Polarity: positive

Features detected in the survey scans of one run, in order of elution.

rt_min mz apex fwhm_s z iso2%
2.23 331.857 9.1e0 8 - -
2.25 126.967 1.4e1 16 - -
2.25 444.854 3.0e0 8 - -
2.26 101.012 1.5e1 6 - -
2.26 108.962 1.1e1 15 - -
2.26 342.818 7.1e0 11 - -
2.26 295.891 4.7e0 9 - -
2.26 437.750 4.1e0 11 - -
2.28 380.841 1.1e1 9 - -
2.28 114.975 1.1e1 16 - -
2.28 313.906 7.1e0 9 - -
2.30 124.956 1.0e1 10 - -
2.31 113.962 2.1e1 8 - -
2.31 127.045 4.1e0 7 - -
2.33 294.844 5.1e0 11 - -
2.35 113.938 1.0e1 11 - -
2.35 112.959 7.1e0 19 - -
2.38 178.992 1.2e1 7 - -
2.40 308.084 1.1e1 10 - -
2.40 386.848 1.0e1 8 - -
2.40 306.869 7.4e0 10 - -
2.42 295.884 4.1e0 8 - -
2.45 182.963 2.0e1 20 - -
2.45 100.957 1.3e1 15 - -
2.45 109.967 7.1e0 12 - -
2.48 135.971 1.5e1 28 - -
2.50 127.041 2.0e1 7 - -
2.50 124.962 8.1e0 5 - -
2.52 178.993 1.0e1 7 - -
2.52 383.844 9.1e0 8 - -
2.53 130.967 1.0e1 15 - -
2.55 108.958 1.3e1 8 - -
2.57 195.923 1.3e1 7 - -
2.57 185.985 1.1e1 7 - -
2.59 221.091 1.0e1 4 - -
2.59 124.967 4.8e0 8 - -
2.60 112.074 9.1e0 7 - -
2.62 103.963 1.0e1 6 - -
2.62 108.513 8.1e0 9 - -
2.62 211.429 6.5e0 9 - -
